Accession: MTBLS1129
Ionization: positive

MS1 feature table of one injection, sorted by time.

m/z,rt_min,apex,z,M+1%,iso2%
571.330,2.95,8.2e3,2,51,-
503.765,2.95,4.2e3,-,-,-
441.767,2.96,4.2e3,-,-,-
441.506,2.97,3.9e3,-,-,-
564.356,2.97,2.1e4,1,23,-
569.312,2.97,1.5e4,1,19,-
606.841,2.97,8.0e3,2,68,-
276.126,2.98,6.2e3,-,-,-
705.842,2.98,6.1e3,2,65,-
441.398,2.98,1.9e4,-,-,-
427.187,2.98,8.0e3,-,-,-
239.966,2.98,7.1e3,-,-,-
624.617,2.98,6.6e3,3,107,-
374.227,2.98,4.5e3,-,-,-
126.127,2.98,4.3e3,-,-,-
956.596,2.98,4.0e3,-,-,-
459.982,2.99,2.0e4,-,-,-
468.967,2.99,1.5e4,-,-,-
468.717,2.99,1.2e4,2,53,-
917.445,2.99,6.7e3,2,87,-
479.138,2.99,5.6e3,-,-,-
523.929,2.99,4.5e3,3,115,-
956.882,2.99,4.4e3,-,-,-
437.253,3.00,1.7e4,2,30,-
436.752,3.00,1.4e4,1,35,-
183.184,3.00,4.4e3,-,-,-
436.911,3.00,4.2e3,-,-,-
553.294,3.01,6.1e3,2,55,-
703.028,3.01,5.2e3,-,-,-
616.994,3.01,5.2e3,-,-,-
176.554,3.01,4.9e3,-,-,-
653.339,3.01,3.9e3,-,-,-
507.776,3.01,4.2e3,-,-,-
241.981,3.02,3.1e4,-,-,-
318.879,3.02,1.4e4,-,-,-
188.919,3.02,1.2e4,-,-,-
231.908,3.02,9.3e3,-,-,-
120.080,3.02,7.6e3,-,-,-
229.143,3.02,4.1e3,-,-,-
508.025,3.02,5.3e3,-,-,-
501.596,3.02,5.1e3,-,-,-
617.335,3.02,4.7e3,-,-,-
257.979,3.02,4.6e3,-,-,-
563.286,3.02,4.5e3,2,80,-
563.535,3.02,4.2e3,-,-,-
620.829,3.02,4.1e3,-,-,-
652.029,3.03,1.6e4,3,111,-
535.556,3.03,1.4e4,3,78,-
496.287,3.03,6.9e3,3,98,-
617.590,3.03,6.2e3,-,-,-
522.908,3.03,5.6e3,-,-,-
821.425,3.03,4.3e3,1,71,-
783.853,3.03,3.0e4,2,84,-
427.165,3.03,1.8e4,-,-,-
608.385,3.03,1.5e4,-,-,-
613.336,3.03,8.1e3,-,-,-
449.148,3.03,6.7e3,-,-,-
363.168,3.03,5.5e3,-,-,-
553.949,3.04,9.4e3,3,92,-
527.763,3.05,5.3e3,-,-,-
520.268,3.05,2.0e4,3,86,-
457.010,3.05,9.4e3,2,64,-
418.729,3.05,6.7e3,2,53,-
236.999,3.05,5.9e3,-,-,-
646.842,3.05,5.3e3,-,-,-
779.898,3.05,5.1e3,2,91,-
218.974,3.05,4.2e3,-,-,-
540.040,3.06,2.2e4,-,-,-
539.790,3.06,1.9e4,2,73,-
719.377,3.06,7.9e3,3,100,-
689.322,3.06,6.8e3,-,-,-
540.540,3.06,6.0e3,-,-,-
861.135,3.06,4.8e3,2,77,-
689.711,3.06,4.3e3,-,-,-
502.774,3.07,1.1e4,2,62,-
408.212,3.07,6.8e3,-,-,-
689.109,3.07,6.5e3,1,24,-
689.509,3.07,5.1e3,-,-,-
861.393,3.07,4.5e3,-,-,-
255.010,3.07,3.8e3,-,-,-
491.733,3.08,7.2e3,-,-,-
558.279,3.08,4.2e3,3,93,-
505.767,3.08,3.9e3,-,-,-
457.175,3.08,2.2e4,1,19,33
481.234,3.08,1.7e4,3,62,-
491.942,3.08,1.2e4,3,83,-
481.567,3.08,1.1e4,-,-,-
484.248,3.08,5.0e3,-,-,-
502.898,3.08,4.7e3,-,-,-
427.482,3.09,1.3e4,2,43,-
569.638,3.09,1.1e4,3,86,-
427.732,3.09,9.8e3,-,-,-
834.978,3.09,9.6e3,2,96,-
657.361,3.09,5.8e3,-,-,-
479.160,3.09,5.8e3,-,-,-
491.259,3.09,4.3e3,-,-,-
326.066,3.09,4.2e3,-,-,-
843.628,3.10,5.2e3,-,-,-
675.106,3.10,4.8e3,-,-,-
843.378,3.10,4.3e3,-,-,-
